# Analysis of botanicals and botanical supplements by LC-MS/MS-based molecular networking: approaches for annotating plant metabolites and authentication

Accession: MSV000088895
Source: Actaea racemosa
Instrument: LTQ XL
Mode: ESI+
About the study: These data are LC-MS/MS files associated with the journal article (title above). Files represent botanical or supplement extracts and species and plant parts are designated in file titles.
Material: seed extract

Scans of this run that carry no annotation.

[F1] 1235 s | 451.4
155.1/7;
157.1/15;
200.5/12;
211.0/11;
225.2/9;
251.4/13;
269.2/6;
293.3/8;
295.5/7;
297.5/8;
335.2/13;
339.3/9;
341.3/10;
349.3/8;
355.4/6;
379.3/17;
381.7/6;
391.3/11;
395.3/12;
415.4/26;
423.4/13;
433.6/100

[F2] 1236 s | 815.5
397.5/4;
415.4/11;
433.5/16;
451.6/9;
475.4/7;
493.6/19;
511.6/3;
667.7/18;
685.7/3;
693.6/10;
701.6/7;
709.6/10;
711.6/30;
719.6/2;
727.6/57;
729.7/3;
737.5/32;
753.6/7;
755.6/74;
771.5/86;
796.9/7;
797.6/100

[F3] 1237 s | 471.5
187.2/2;
201.1/2;
213.2/1;
247.3/2;
257.2/2;
271.3/2;
311.3/1;
339.4/2;
363.5/4;
365.3/2;
381.3/25;
383.5/2;
387.4/1;
395.5/3;
397.4/1;
399.3/18;
411.5/2;
413.4/5;
417.5/5;
435.4/32;
441.4/2;
453.5/100

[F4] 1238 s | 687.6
309.2/1;
363.3/1;
375.4/3;
379.4/4;
393.4/3;
397.4/4;
411.4/1;
415.6/4;
433.5/11;
451.5/19;
468.6/2;
469.5/4;
571.5/3;
607.7/2;
615.5/7;
625.6/4;
626.6/9;
627.6/7;
643.5/100;
651.5/3;
668.6/25;
669.6/25

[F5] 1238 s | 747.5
267.2/6;
268.2/3;
441.4/2;
442.6/3;
568.6/2;
608.7/3;
613.8/9;
614.6/34;
615.6/15;
626.7/2;
627.6/3;
628.7/12;
629.6/4;
668.6/30;
669.7/12;
685.8/12;
686.6/100;
687.7/45;
688.6/7;
689.6/3;
728.6/26;
729.7/11

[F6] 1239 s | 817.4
416.4/8;
433.5/8;
434.5/12;
452.5/8;
493.5/9;
494.5/22;
668.6/18;
669.7/7;
710.6/12;
711.9/11;
712.7/25;
728.7/55;
729.7/20;
738.6/34;
739.6/9;
756.4/100;
757.5/30;
772.5/84;
773.6/36;
785.7/7;
798.6/90;
799.6/12

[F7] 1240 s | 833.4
365.5/4;
507.4/6;
523.4/8;
524.4/4;
551.6/6;
612.5/6;
613.6/13;
614.7/10;
703.7/6;
728.5/4;
729.7/5;
747.7/5;
770.8/5;
771.7/11;
772.8/8;
773.7/7;
788.5/97;
789.7/100;
790.6/28;
791.6/6;
814.6/16;
815.7/35

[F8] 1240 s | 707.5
365.3/10;
381.5/10;
383.5/10;
417.4/11;
419.5/15;
435.5/17;
436.4/24;
437.5/34;
454.5/13;
455.5/16;
489.4/15;
497.4/20;
575.5/24;
587.4/12;
593.5/12;
629.5/18;
647.1/30;
647.7/100;
663.6/24;
677.5/12;
689.5/56;
692.6/33

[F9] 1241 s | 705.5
311.3/3;
363.4/15;
377.6/3;
379.4/3;
381.4/22;
399.5/11;
417.5/31;
435.5/66;
453.5/30;
461.3/4;
477.6/8;
495.5/21;
513.5/14;
531.5/8;
549.6/5;
567.5/9;
573.4/26;
585.5/23;
591.4/10;
627.5/15;
645.5/100;
687.4/43

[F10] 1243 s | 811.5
507.6/1;
533.7/9;
593.6/46;
647.6/2;
685.8/1;
707.6/22;
723.6/1;
725.7/3;
751.6/9;
767.6/100

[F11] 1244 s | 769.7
259.2/4;
473.5/13;
491.6/3;
533.6/4;
551.5/7;
605.7/2;
623.7/1;
649.5/2;
651.7/2;
665.6/19;
683.6/3;
708.9/1;
709.6/23;
710.6/2;
725.5/100;
726.5/2;
727.6/2;
739.6/1;
747.5/2;
748.2/2;
751.6/2;
754.5/2

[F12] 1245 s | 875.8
553.6/2;
709.7/1;
727.8/3;
769.7/13;
771.7/1;
787.7/13;
789.8/1;
813.7/30;
831.6/25;
857.6/100

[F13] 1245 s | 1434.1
535.7/1;
625.6/10;
643.5/5;
667.7/6;
685.5/13;
686.6/1;
703.7/10;
711.7/1;
727.5/6;
729.6/4;
745.7/13;
771.1/2;
771.7/4;
789.6/12;
790.6/1;
1302.0/1;
1313.1/1;
1314.1/6;
1373.0/31;
1374.0/100;
1389.0/1;
1390.2/2

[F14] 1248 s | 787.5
536.6/2;
551.6/26;
569.5/100;
665.7/3;
683.6/11;
701.6/2;
725.6/24;
727.6/1;
743.6/66;
769.6/38

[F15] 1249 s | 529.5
177.2/2;
253.0/2;
257.2/2;
259.3/8;
335.4/2;
337.4/2;
361.4/4;
377.5/5;
379.4/10;
384.2/2;
387.4/2;
395.4/3;
397.3/19;
415.4/13;
433.5/16;
451.5/56;
453.4/2;
469.4/25;
471.6/3;
475.6/2;
493.5/10;
511.4/100

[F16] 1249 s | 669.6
361.2/1;
405.5/3;
415.5/5;
433.5/30;
450.8/3;
451.5/13;
565.6/2;
583.6/1;
597.6/2;
607.6/3;
608.6/6;
609.6/9;
625.5/100;
641.6/2;
651.5/7;
654.5/2

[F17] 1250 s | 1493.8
667.6/3;
727.4/3;
770.4/2;
772.8/2;
1275.0/4;
1275.9/6;
1287.3/2;
1389.0/6;
1390.1/8;
1405.1/6;
1407.0/2;
1414.0/2;
1415.0/4;
1431.1/8;
1432.1/14;
1433.0/36;
1434.1/21;
1435.0/5;
1449.0/100;
1450.1/51;
1475.1/40;
1476.2/16

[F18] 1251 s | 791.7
363.4/6;
381.5/9;
417.5/11;
435.5/21;
453.4/6;
477.5/5;
495.6/13;
571.6/10;
572.5/8;
573.6/12;
659.5/5;
671.6/8;
687.6/6;
705.6/7;
713.5/10;
727.6/5;
729.6/65;
731.5/40;
745.8/7;
746.9/11;
747.7/100;
773.6/100

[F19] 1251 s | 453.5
175.2/5;
185.1/8;
199.0/5;
201.2/6;
209.1/7;
227.3/9;
239.3/9;
257.4/8;
261.1/7;
323.5/6;
337.4/9;
363.5/9;
365.6/10;
375.4/6;
381.4/15;
383.7/9;
397.6/9;
399.5/6;
411.3/5;
417.5/21;
425.4/11;
435.5/100

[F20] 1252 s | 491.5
201.2/6;
203.0/13;
225.1/7;
233.1/5;
247.2/6;
311.4/6;
329.5/23;
371.5/6;
396.5/8;
401.8/9;
413.2/5;
422.6/20;
423.5/14;
431.4/63;
432.5/13;
459.5/6;
461.4/5;
473.5/47;
474.8/19;
476.4/7;
477.3/9;
491.6/100

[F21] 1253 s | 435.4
227.3/12;
229.1/8;
237.3/9;
239.3/10;
269.2/9;
307.4/11;
319.3/13;
321.3/9;
327.5/9;
333.4/9;
335.5/9;
349.5/8;
353.6/9;
361.4/9;
363.4/8;
365.4/8;
379.5/29;
389.5/7;
391.6/8;
399.5/12;
407.4/10;
417.6/100

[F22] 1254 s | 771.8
493.5/1;
535.6/1;
553.6/4;
653.7/1;
667.6/13;
685.6/2;
709.7/1;
710.7/2;
711.6/27;
719.4/4;
727.5/100;
728.6/4;
729.6/1;
741.4/4;
749.3/17;
750.2/4;
753.6/4;
762.3/1

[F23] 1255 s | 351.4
121.3/6;
146.9/16;
161.4/20;
163.1/7;
171.1/7;
183.0/15;
185.0/11;
195.0/12;
196.2/20;
197.3/9;
211.2/6;
225.3/9;
241.2/37;
259.3/67;
277.3/10;
293.5/14;
307.5/23;
309.4/28;
318.3/14;
321.6/34;
333.4/100;
351.5/44

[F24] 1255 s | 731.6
219.2/3;
247.2/3;
351.4/2;
399.5/4;
417.4/12;
435.5/36;
453.5/34;
477.4/4;
494.4/2;
495.5/11;
513.5/3;
626.6/3;
627.6/5;
652.7/2;
653.7/9;
670.1/4;
670.9/21;
671.6/100;
686.7/19;
687.7/13;
712.8/2;
713.7/9

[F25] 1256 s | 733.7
321.3/3;
417.6/3;
418.5/5;
419.5/6;
435.4/12;
436.4/12;
437.5/23;
453.4/8;
454.6/14;
455.5/18;
479.6/4;
495.7/3;
497.6/8;
629.7/4;
647.3/3;
654.8/3;
655.6/10;
671.6/6;
672.8/12;
673.6/100;
689.6/14;
715.6/24

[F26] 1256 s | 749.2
365.6/6;
421.2/4;
434.5/4;
452.5/5;
455.4/20;
517.6/10;
535.6/14;
549.4/5;
625.6/13;
634.5/8;
651.6/7;
653.6/6;
662.6/7;
667.7/7;
670.7/9;
687.9/9;
688.6/12;
689.6/17;
704.6/10;
705.8/11;
730.7/60;
731.8/100

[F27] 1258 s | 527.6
411.4/100;
412.5/32;
453.4/5;
469.5/1;
509.5/11;
510.6/3;
527.6/14

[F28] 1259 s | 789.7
553.6/2;
667.7/2;
685.7/5;
703.7/1;
727.7/53;
745.7/100;
771.6/55

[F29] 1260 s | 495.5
183.1/7;
229.3/2;
239.3/3;
267.3/3;
277.3/8;
344.4/2;
355.4/2;
363.3/5;
379.2/2;
381.3/12;
382.8/5;
395.5/2;
417.6/31;
433.6/3;
435.6/100;
437.2/10;
449.7/10;
451.4/2;
453.4/18;
457.1/2;
477.5/37;
495.5/3

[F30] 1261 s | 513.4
159.1/2;
177.1/3;
195.1/2;
241.2/4;
257.3/2;
259.3/10;
267.2/2;
337.4/3;
339.4/8;
361.4/3;
363.4/5;
379.5/5;
381.3/12;
395.5/2;
397.4/4;
399.3/12;
417.6/24;
435.5/92;
453.4/100;
455.5/4;
477.5/4;
495.5/49

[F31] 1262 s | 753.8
475.6/6;
517.5/2;
535.5/51;
589.7/7;
607.7/3;
639.7/1;
649.6/52;
667.6/7;
693.6/17;
709.6/100

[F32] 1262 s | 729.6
309.4/1;
397.5/1;
415.5/5;
433.5/12;
451.5/21;
475.5/2;
493.0/1;
493.6/5;
509.4/2;
510.5/1;
511.6/5;
615.5/2;
625.6/10;
643.7/4;
651.6/18;
667.6/4;
669.5/100;
670.6/1;
683.7/1;
685.5/54;
687.7/2;
711.7/17

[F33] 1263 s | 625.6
367.1/6;
409.2/5;
423.5/4;
433.5/5;
437.4/10;
461.4/11;
475.6/25;
489.6/4;
493.4/37;
494.4/7;
507.5/9;
527.4/43;
535.5/10;
539.5/7;
547.5/4;
565.5/100;
566.6/5;
595.5/17;
607.6/23;
610.6/46;
611.5/8;
625.5/77

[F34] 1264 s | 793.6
363.4/6;
381.3/7;
382.5/7;
417.4/9;
419.6/10;
435.5/12;
436.6/15;
437.5/15;
455.5/7;
497.5/9;
655.6/6;
660.6/8;
661.3/13;
673.0/6;
673.6/17;
679.4/8;
707.7/6;
715.4/16;
731.6/28;
733.5/100;
749.7/49;
775.7/63

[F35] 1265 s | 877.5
305.0/12;
363.6/11;
381.4/18;
399.4/7;
417.6/29;
423.5/9;
435.4/45;
441.3/12;
453.4/10;
477.5/11;
495.5/26;
513.5/4;
721.4/4;
739.6/8;
745.5/4;
757.7/16;
799.6/16;
817.5/100;
832.7/12;
833.7/14;
858.8/22;
859.6/32

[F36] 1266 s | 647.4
249.1/12;
255.2/9;
273.3/6;
365.3/20;
383.4/6;
417.4/7;
419.5/22;
421.4/12;
435.4/11;
437.6/61;
455.5/7;
495.5/9;
497.5/15;
515.4/10;
533.7/31;
535.7/6;
569.6/88;
587.5/100;
589.6/16;
603.5/8;
617.3/11;
629.6/82

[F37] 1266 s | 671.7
201.1/2;
219.0/2;
247.2/1;
255.4/1;
375.2/1;
379.5/1;
417.5/3;
435.5/18;
439.6/1;
453.6/11;
493.5/2;
513.5/2;
553.5/2;
557.5/2;
609.6/5;
611.4/100;
612.5/1;
627.5/18;
639.7/1;
653.6/8

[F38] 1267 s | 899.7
517.6/2;
535.7/2;
577.7/8;
595.6/4;
691.6/3;
709.7/1;
733.8/2;
741.6/1;
751.7/19;
769.7/3;
785.7/2;
793.6/4;
795.7/14;
811.7/72;
813.8/2;
837.8/1;
839.6/10;
855.6/100;
881.8/2

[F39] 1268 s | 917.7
517.6/1;
535.7/2;
595.7/3;
613.6/3;
691.7/4;
693.7/2;
709.8/3;
733.6/1;
751.7/11;
769.7/5;
795.6/8;
811.8/2;
813.7/1;
829.7/73;
831.8/2;
839.6/9;
855.6/6;
873.6/100;
899.6/19

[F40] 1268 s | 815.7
433.6/1;
451.5/1;
493.6/33;
511.6/9;
667.7/12;
685.8/3;
709.7/2;
710.8/4;
711.7/8;
727.7/58;
729.6/5;
737.7/2;
754.8/3;
755.6/11;
763.3/1;
769.9/3;
770.9/30;
771.7/100;
785.4/2;
792.8/1;
793.5/6;
797.6/3

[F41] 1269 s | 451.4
185.1/1;
222.0/44;
252.1/100;
335.4/1;
361.4/2;
375.5/1;
377.4/1;
379.6/3;
405.5/2;
415.5/4;
423.6/2;
433.5/16

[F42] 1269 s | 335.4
183.2/2;
195.2/53;
209.0/4;
221.1/66;
235.1/56;
239.3/2;
240.3/4;
241.3/29;
242.3/64;
243.4/45;
249.3/4;
251.0/46;
261.3/2;
265.4/3;
276.3/2;
277.4/2;
279.2/3;
305.3/3;
307.3/5;
317.3/100;
318.2/4;
320.5/2

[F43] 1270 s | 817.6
417.4/12;
435.5/31;
453.6/19;
493.5/18;
494.5/29;
495.5/24;
512.6/7;
669.6/8;
713.6/10;
727.7/8;
728.7/39;
729.6/63;
731.5/9;
739.6/12;
756.6/15;
757.6/68;
772.1/14;
772.8/65;
773.7/100;
775.6/33;
785.6/20;
799.6/23

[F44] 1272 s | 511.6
287.4/6;
305.3/4;
343.4/10;
365.3/9;
379.3/4;
397.4/9;
415.4/5;
421.6/4;
433.5/18;
437.4/9;
439.5/6;
449.6/8;
451.6/26;
453.7/6;
465.3/14;
467.4/6;
475.7/9;
479.4/47;
493.5/100;
494.7/11;
496.6/5;
511.6/39

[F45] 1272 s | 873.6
536.5/4;
551.6/29;
569.6/100;
725.7/8;
727.6/2;
728.7/4;
729.8/6;
743.6/4;
767.6/17;
768.8/4;
769.6/9;
785.7/34;
787.7/6;
795.7/4;
796.7/3;
797.7/4;
811.6/24;
813.7/10;
827.9/4;
828.9/20;
829.7/64;
855.6/69

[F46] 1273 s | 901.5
577.6/3;
578.6/6;
596.7/2;
751.8/3;
752.6/14;
753.6/9;
769.6/2;
770.7/2;
795.9/3;
796.7/13;
797.7/8;
812.0/9;
812.7/58;
813.7/32;
814.7/3;
823.7/2;
840.0/3;
840.7/8;
841.6/9;
856.6/100;
857.7/51;
883.7/3

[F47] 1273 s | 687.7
219.0/25;
237.1/10;
251.2/11;
335.4/11;
345.5/24;
363.5/72;
379.5/16;
381.3/93;
397.3/14;
399.4/26;
405.5/18;
415.5/36;
433.5/80;
451.5/74;
469.5/26;
491.4/27;
615.6/14;
617.5/11;
627.5/31;
643.6/27;
651.6/11;
669.5/100

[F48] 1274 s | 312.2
129.0/9;
147.9/6;
164.1/7;
172.1/20;
186.1/5;
197.1/13;
209.2/22;
214.4/9;
224.3/5;
238.4/6;
241.1/7;
253.1/10;
254.2/18;
256.5/27;
257.2/8;
270.5/50;
282.5/10;
284.4/15;
285.4/23;
294.3/100;
298.5/8;
312.3/6

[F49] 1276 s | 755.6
433.5/2;
459.6/1;
477.6/2;
519.6/9;
537.6/6;
591.6/2;
607.7/1;
609.6/2;
651.6/30;
667.6/2;
669.7/7;
695.6/15;
711.6/100;
737.6/2

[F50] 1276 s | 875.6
433.6/5;
451.5/4;
551.7/10;
552.6/8;
553.6/21;
569.6/22;
570.6/30;
571.6/43;
727.6/6;
769.7/24;
771.6/4;
787.0/7;
787.7/41;
789.6/9;
790.7/4;
797.5/4;
813.0/7;
813.7/34;
815.6/14;
829.7/4;
831.6/81;
857.5/100

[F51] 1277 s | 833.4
523.5/7;
539.5/1;
551.5/4;
614.6/2;
615.7/2;
728.9/10;
729.7/6;
735.6/1;
746.7/1;
747.7/2;
769.9/1;
770.7/4;
771.7/5;
772.7/2;
773.7/3;
787.8/8;
788.6/100;
789.7/96;
790.6/3;
791.6/1;
814.6/9;
815.7/12

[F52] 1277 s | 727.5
473.6/2;
491.5/10;
509.5/14;
623.5/53;
641.6/12;
665.5/4;
667.6/6;
683.5/100;
708.7/1;
709.5/4

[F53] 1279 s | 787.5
491.5/13;
509.5/19;
551.5/37;
569.6/49;
623.6/2;
641.7/1;
655.5/4;
665.6/13;
682.6/7;
683.6/25;
700.7/2;
701.6/3;
709.6/17;
724.6/7;
725.7/37;
726.8/10;
727.6/37;
742.0/2;
742.6/25;
743.6/84;
768.8/21;
769.6/100

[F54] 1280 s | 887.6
536.6/5;
551.6/30;
569.5/51;
665.5/2;
707.7/1;
725.6/11;
743.7/12;
751.6/2;
765.7/4;
769.7/4;
783.7/6;
793.7/5;
801.6/3;
809.6/4;
811.7/9;
825.7/43;
827.8/2;
843.7/73;
851.6/8;
869.6/100;
873.5/3;
874.6/2

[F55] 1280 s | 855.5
345.1/1;
491.5/1;
533.6/4;
536.5/2;
551.5/39;
577.4/1;
647.6/1;
681.7/1;
707.6/10;
725.7/3;
749.8/1;
751.6/5;
752.6/2;
767.6/77;
769.6/4;
793.6/1;
794.9/2;
795.6/9;
796.6/2;
811.6/100;
837.7/5;
840.8/1

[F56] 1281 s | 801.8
505.6/1;
523.7/3;
565.6/4;
583.7/4;
637.6/3;
655.7/1;
683.7/1;
697.6/41;
713.8/1;
715.8/2;
723.7/1;
727.7/1;
728.8/2;
729.7/4;
739.6/2;
741.7/55;
757.6/52;
768.6/2;
783.7/100

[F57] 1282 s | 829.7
397.5/2;
415.4/5;
433.5/7;
451.5/3;
475.5/5;
493.5/7;
551.6/2;
569.5/2;
611.6/56;
685.6/2;
707.6/3;
715.7/2;
725.7/11;
741.7/2;
743.6/3;
751.5/18;
767.7/7;
769.6/42;
785.6/100;
797.6/2;
811.5/98;
829.8/2

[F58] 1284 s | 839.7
475.6/9;
517.5/9;
535.5/65;
631.6/7;
649.7/5;
667.7/3;
685.7/4;
691.6/40;
709.7/9;
725.6/2;
733.6/2;
735.6/28;
751.6/64;
753.7/8;
779.7/22;
787.7/4;
788.7/4;
789.6/2;
794.6/2;
795.6/100;
803.7/2;
821.7/6

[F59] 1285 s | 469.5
217.2/15;
236.1/7;
255.3/7;
273.0/6;
279.2/10;
301.1/6;
325.4/7;
331.1/7;
335.7/6;
343.3/18;
346.3/7;
348.5/7;
351.1/10;
367.5/14;
369.4/43;
379.5/6;
397.2/15;
411.4/11;
425.5/7;
433.5/18;
437.6/18;
451.5/100

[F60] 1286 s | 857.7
301.2/1;
475.5/1;
493.6/3;
535.6/6;
553.7/5;
649.7/3;
667.8/4;
693.5/1;
709.7/16;
711.8/1;
727.6/2;
753.7/29;
769.7/64;
771.7/3;
779.8/1;
795.8/1;
797.6/100;
813.6/97;
835.1/1;
836.0/1;
839.6/11

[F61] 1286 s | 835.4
491.4/17;
523.5/36;
524.6/42;
525.5/16;
552.6/25;
585.6/22;
667.5/14;
705.7/14;
709.6/30;
736.8/19;
749.6/55;
757.6/12;
775.7/18;
790.2/20;
790.9/40;
791.6/100;
793.0/11;
803.8/15;
813.1/44;
813.8/24;
816.5/20;
817.6/35

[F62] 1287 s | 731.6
416.5/4;
417.4/8;
433.5/5;
434.4/6;
435.5/17;
451.4/3;
452.5/10;
453.5/18;
494.6/6;
495.5/6;
617.5/3;
626.6/8;
627.6/7;
652.7/21;
653.6/15;
670.4/95;
671.5/100;
672.6/3;
686.6/22;
687.6/20;
712.6/19;
713.6/23

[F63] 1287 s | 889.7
553.7/1;
727.8/3;
745.7/1;
753.8/2;
767.7/1;
771.6/9;
785.7/3;
803.8/1;
827.7/28;
845.7/43;
871.6/100
